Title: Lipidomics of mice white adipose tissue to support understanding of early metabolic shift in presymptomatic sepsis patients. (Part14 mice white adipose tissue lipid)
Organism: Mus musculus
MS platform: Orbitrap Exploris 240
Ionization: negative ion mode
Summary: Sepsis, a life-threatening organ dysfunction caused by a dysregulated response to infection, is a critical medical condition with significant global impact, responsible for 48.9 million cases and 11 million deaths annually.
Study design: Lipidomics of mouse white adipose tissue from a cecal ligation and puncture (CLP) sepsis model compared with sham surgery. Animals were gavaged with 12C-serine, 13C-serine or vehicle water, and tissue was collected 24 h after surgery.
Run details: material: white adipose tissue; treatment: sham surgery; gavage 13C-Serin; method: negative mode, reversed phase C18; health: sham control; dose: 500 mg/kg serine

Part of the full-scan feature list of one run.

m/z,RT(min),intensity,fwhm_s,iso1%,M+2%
930.199,7.22,2.1e5,7,-,-
596.489,7.23,1.2e6,7,41,-
730.251,7.23,7.5e5,7,60,36
974.489,7.23,5.7e5,10,53,22
793.534,7.23,4.1e5,10,44,14
550.484,7.23,3.7e5,7,34,-
922.475,7.23,2.7e5,8,53,60
890.523,7.23,2.4e5,10,69,-
586.461,7.23,2.3e5,9,37,35
695.406,7.23,2.2e5,5,-,-
906.502,7.24,1.5e6,10,52,23
817.157,7.24,1.1e6,8,77,71
585.329,7.24,8.5e5,8,52,28
863.162,7.24,8.1e5,7,80,69
727.107,7.24,5.8e5,8,64,54
526.484,7.24,4.7e5,7,38,-
828.506,7.24,4.4e5,10,60,-
981.523,7.24,3.3e5,8,58,-
661.377,7.24,2.2e5,6,33,28
896.476,7.24,2.0e5,10,49,-
967.471,7.25,4.6e5,9,45,14
671.407,7.25,2.8e5,7,52,-
1035.458,7.25,2.7e5,10,102,-
893.155,7.26,1.2e6,14,79,80
664.477,7.26,3.9e5,10,50,-
803.104,7.26,3.6e5,8,79,76
860.505,7.26,3.4e5,8,65,-
708.497,7.26,2.0e5,9,-,-
640.477,7.27,8.6e5,8,40,8
562.461,7.27,4.2e5,8,34,38
554.479,7.28,5.1e5,7,38,16
716.523,7.28,2.0e5,11,54,-
622.466,7.31,2.3e5,7,43,-
815.564,7.32,2.5e5,12,-,-
801.126,7.32,1.9e5,8,-,-
861.553,7.33,3.0e5,8,61,28
953.536,7.34,7.3e5,7,53,20
1015.507,7.34,5.0e5,7,49,-
231.932,7.34,2.0e5,53,-,-
297.047,7.35,6.0e5,22,21,14
371.066,7.35,4.2e5,22,33,-
814.561,7.35,4.0e5,16,-,-
1028.233,7.35,2.7e5,7,91,55
738.507,7.36,6.3e5,12,46,-
1027.232,7.36,2.6e5,8,-,-
666.493,7.37,4.0e5,7,47,16
962.534,7.37,3.2e5,10,-,-
843.549,7.37,2.8e5,10,-,-
588.477,7.37,1.9e5,6,-,-
956.517,7.38,1.2e6,9,62,19
598.505,7.38,6.0e5,7,36,11
1024.503,7.38,3.7e5,11,65,24
830.494,7.38,2.8e5,8,-,-
910.522,7.38,2.7e5,10,-,-
972.492,7.38,2.0e5,9,70,-
816.530,7.39,6.7e5,10,50,39
878.523,7.39,3.2e5,10,52,18
889.251,7.39,1.9e5,7,90,83
1017.485,7.40,2.5e5,10,67,-
1031.538,7.40,2.4e5,9,57,18
491.359,7.41,2.7e5,19,42,-
892.463,7.42,2.1e5,10,45,-
584.489,7.44,1.1e6,7,41,10
652.477,7.44,5.1e5,8,34,-
538.483,7.44,3.3e5,7,32,-
574.461,7.44,2.9e5,8,35,30
911.570,7.44,2.4e5,9,58,-
738.469,7.44,2.1e5,14,-,-
967.173,7.44,1.9e5,10,84,-
784.549,7.48,1.9e5,10,-,-
746.511,7.50,4.9e5,12,-,-
632.466,7.51,4.4e5,9,45,17
708.497,7.53,8.8e5,10,49,16
792.142,7.55,1.4e6,7,53,19
954.123,7.55,6.9e5,10,-,-
844.530,7.55,5.2e5,9,49,22
731.104,7.55,4.0e5,8,38,-
956.122,7.55,3.6e5,10,-,-
861.182,7.55,3.3e5,7,-,-
743.026,7.55,2.4e5,8,-,-
927.075,7.55,2.3e5,6,-,-
804.105,7.55,2.3e5,8,-,-
521.084,7.55,2.2e5,6,-,-
907.150,7.55,2.0e5,6,-,-
903.155,7.57,8.5e5,6,86,70
653.087,7.57,6.7e5,7,65,36
671.099,7.57,5.3e5,7,57,35
976.132,7.57,2.6e5,13,-,-
655.066,7.57,2.6e5,8,-,-
896.190,7.58,1.2e6,6,84,74
922.075,7.58,7.3e5,6,80,102
930.111,7.58,2.2e5,5,-,-
863.170,7.58,1.9e5,9,-,-
749.581,7.59,1.1e6,8,51,16
893.155,7.59,1.0e6,9,89,69
955.122,7.59,6.8e5,10,-,-
203.087,7.59,5.3e5,11,-,-
859.184,7.59,4.8e5,7,68,-
906.500,7.59,3.4e5,8,-,-
957.120,7.59,2.3e5,11,-,-
862.184,7.59,2.2e5,7,-,-
842.547,7.59,2.0e5,10,-,-
203.074,7.59,2.0e5,12,-,-
853.134,7.59,1.9e5,8,-,-
935.104,7.60,1.1e6,6,57,-
953.121,7.60,7.7e5,10,-,-
962.080,7.60,5.8e5,7,79,62
856.511,7.60,3.4e5,8,52,-
745.207,7.60,3.4e5,5,-,-
855.133,7.60,2.9e5,6,69,-
803.107,7.60,2.5e5,8,-,-
953.052,7.60,2.3e5,6,-,-
954.050,7.60,2.3e5,5,66,-
952.050,7.60,2.3e5,7,-,-
864.576,7.61,5.4e5,8,57,23
920.562,7.61,5.1e5,12,49,21
580.495,7.61,4.6e5,8,38,-
931.154,7.61,4.2e5,6,48,-
982.534,7.61,3.0e5,11,64,-
969.172,7.61,2.2e5,9,-,-
918.481,7.61,2.1e5,9,63,-
892.172,7.61,1.9e5,6,-,-
772.548,7.61,1.9e5,11,71,-
861.551,7.62,6.8e5,8,51,-
648.481,7.63,1.9e5,7,52,-
877.119,7.64,3.0e5,8,-,-
685.151,7.65,4.8e5,10,67,44
786.527,7.65,4.6e5,11,49,-
967.173,7.65,2.3e5,8,59,-
878.123,7.66,2.9e5,7,-,-
814.559,7.66,2.6e5,11,45,-
696.497,7.67,1.0e6,16,49,16
764.546,7.67,3.5e5,8,-,-
871.183,7.68,1.0e6,6,68,-
830.194,7.68,3.4e5,7,69,34
446.085,7.68,2.4e5,8,-,-
810.566,7.68,2.3e5,10,-,-
900.119,7.68,1.9e5,7,-,-
892.084,7.70,9.2e5,8,71,85
594.123,7.70,7.5e5,8,-,-
1000.505,7.70,6.5e5,13,-,-
829.193,7.70,3.9e5,8,-,-
952.095,7.70,2.6e5,7,-,-
871.550,7.71,1.1e6,10,35,-
793.169,7.71,1.0e6,9,75,95
505.051,7.71,8.2e5,7,37,26
874.159,7.71,7.2e5,14,80,39
757.191,7.71,7.2e5,8,73,60
933.520,7.71,6.5e5,12,-,-
641.106,7.71,4.1e5,7,55,-
793.534,7.71,4.0e5,11,-,-
1007.537,7.71,2.9e5,10,-,-
821.189,7.71,2.7e5,7,82,57
916.540,7.71,2.2e5,11,70,-
948.490,7.71,1.9e5,14,65,79
445.084,7.72,6.0e5,9,-,-
854.522,7.72,4.0e5,12,-,-
820.189,7.72,3.1e5,7,-,-
1061.474,7.72,2.1e5,12,-,-
1068.492,7.72,2.0e5,16,62,-
794.530,7.73,3.4e5,13,52,-
658.482,7.74,1.5e6,8,41,11
932.517,7.74,1.3e6,12,-,-
792.531,7.74,7.3e5,12,-,-
938.534,7.74,4.8e5,12,49,-
886.519,7.74,2.7e5,12,66,-
934.522,7.74,2.5e5,10,-,-
993.486,7.75,3.3e5,10,61,15
1001.508,7.75,3.0e5,13,-,-
1062.476,7.75,2.6e5,14,-,-
860.518,7.75,2.6e5,16,-,-
855.525,7.75,1.9e5,12,-,-
346.018,7.76,2.0e5,37,-,-
648.302,7.78,2.3e5,7,40,69
836.540,7.79,3.4e5,9,60,24
299.002,7.79,2.7e5,33,-,-
756.480,7.80,2.4e5,7,42,-
872.574,7.81,4.7e5,7,-,-
873.546,7.81,2.9e5,10,64,19
512.166,7.81,2.2e5,17,-,-
502.138,7.81,2.2e5,16,-,-
229.874,7.83,2.5e5,22,-,-
210.950,7.84,7.2e5,35,-,-
256.955,7.84,6.0e5,35,-,-
219.845,7.84,4.7e5,16,-,-
205.840,7.84,2.5e5,17,-,-
229.920,7.84,1.9e5,17,-,-
221.842,7.85,3.3e5,16,-,-
215.868,7.85,3.2e5,17,-,-
776.485,7.85,2.0e5,9,50,-
207.837,7.86,2.5e5,16,-,-
862.092,7.87,5.6e5,7,61,82
843.167,7.87,4.6e5,7,67,57
239.949,7.87,3.4e5,27,-,-
217.866,7.87,2.4e5,17,-,-
872.120,7.88,4.2e5,7,77,57
939.160,7.89,3.9e5,12,84,80
730.280,7.89,3.8e5,9,38,-
932.100,7.89,1.9e5,8,81,59
815.177,7.89,1.9e5,9,-,-
